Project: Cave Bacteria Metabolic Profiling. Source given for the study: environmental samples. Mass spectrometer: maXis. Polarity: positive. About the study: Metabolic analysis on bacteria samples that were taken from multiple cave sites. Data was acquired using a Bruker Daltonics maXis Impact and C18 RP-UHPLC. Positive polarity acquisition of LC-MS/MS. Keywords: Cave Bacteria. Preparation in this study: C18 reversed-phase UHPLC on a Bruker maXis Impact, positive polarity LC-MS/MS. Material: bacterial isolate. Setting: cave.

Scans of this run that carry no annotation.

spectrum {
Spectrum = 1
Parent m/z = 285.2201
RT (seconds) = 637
Peak m/z  height
285.220  100
215.887  29
202.867  28
220.869  25
115.963  23
201.129  23
233.900  21
222.869  21
185.135  20
91.055  19
145.101  19
192.874  19
228.894  19
116.974  17
109.101  16
238.882  16
227.175  15
210.881  15
}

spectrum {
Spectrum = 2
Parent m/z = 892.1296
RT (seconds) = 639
Peak m/z  height
117.091  100
389.248  85
505.332  83
679.454  81
233.173  75
186.123  73
447.290  73
115.075  71
175.133  65
680.458  62
737.500  59
563.373  56
157.119  45
621.412  43
795.538  42
622.413  41
215.145  37
853.580  37
}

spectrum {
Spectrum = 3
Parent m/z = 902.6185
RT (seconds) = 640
Peak m/z  height
902.618  100
447.290  10
175.133  8
621.410  6
737.498  6
505.334  6
233.170  5
853.579  5
679.459  5
389.253  5
563.377  4
680.461  4
795.542  4
448.311  4
186.123  4
215.149  4
738.507  4
117.092  3
}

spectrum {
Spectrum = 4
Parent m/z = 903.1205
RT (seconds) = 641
Peak m/z  height
903.121  100
447.293  9
186.121  8
157.122  8
117.091  7
795.542  7
621.414  7
505.332  7
175.134  6
244.163  6
389.250  5
853.591  5
563.372  5
901.613  5
273.184  4
564.383  4
738.497  4
679.453  4
}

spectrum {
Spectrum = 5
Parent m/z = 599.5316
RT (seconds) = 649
Peak m/z  height
312.251  100
237.220  43
313.258  43
219.210  33
356.218  29
330.259  22
238.223  20
357.225  19
314.254  19
334.234  19
266.249  18
135.115  18
121.101  17
320.294  17
558.009  15
155.143  14
225.091  14
264.226  13
}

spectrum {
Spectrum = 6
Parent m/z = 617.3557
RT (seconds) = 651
Peak m/z  height
334.239  100
352.250  67
540.002  62
219.174  32
558.013  27
124.006  24
477.990  21
584.465  20
602.482  15
393.969  14
247.202  13
220.176  10
349.972  10
259.169  9
455.992  9
351.960  9
331.954  9
415.974  8
}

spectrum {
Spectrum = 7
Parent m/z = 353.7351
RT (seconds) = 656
Peak m/z  height
149.970  100
198.040  76
188.023  62
170.011  58
198.016  56
184.027  51
109.103  51
170.995  50
202.035  46
204.030  46
151.964  42
175.967  41
216.050  40
173.968  40
172.987  39
153.023  38
186.021  38
203.960  37
}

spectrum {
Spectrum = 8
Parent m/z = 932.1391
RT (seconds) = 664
Peak m/z  height
932.143  100
117.091  17
389.245  16
157.121  15
206.144  14
447.288  14
176.138  13
215.144  12
679.451  11
563.373  10
115.075  10
175.135  9
622.413  9
390.256  9
233.178  7
505.339  7
796.547  7
564.381  7
}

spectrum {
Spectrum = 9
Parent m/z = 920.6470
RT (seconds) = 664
Peak m/z  height
175.132  100
117.091  98
233.173  82
447.292  76
505.332  76
115.077  74
679.457  72
737.494  72
795.540  67
186.123  66
157.104  66
563.376  55
621.415  54
389.250  54
157.122  50
206.141  42
853.578  42
331.208  39
}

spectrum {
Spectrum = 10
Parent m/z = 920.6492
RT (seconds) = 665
Peak m/z  height
679.456  100
447.294  87
233.174  81
175.133  81
389.249  76
737.498  65
117.091  63
563.373  58
186.123  56
505.334  56
621.414  53
157.122  51
157.102  46
853.578  44
795.538  44
911.633  38
291.214  33
115.073  32
}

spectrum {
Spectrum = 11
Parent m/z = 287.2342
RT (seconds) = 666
Peak m/z  height
210.884  100
192.872  73
287.234  66
233.900  55
212.879  55
285.221  53
215.888  52
194.868  50
235.895  38
115.964  33
230.890  31
228.894  29
220.867  29
116.971  29
118.969  29
222.866  28
202.870  27
230.869  26
}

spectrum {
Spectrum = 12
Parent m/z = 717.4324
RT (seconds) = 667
Peak m/z  height
632.378  100
694.420  90
633.387  49
258.097  45
634.377  44
652.386  43
676.407  43
650.392  38
668.400  38
669.403  35
651.399  34
272.114  34
670.400  33
636.373  25
635.380  22
695.426  21
370.219  21
244.064  20
}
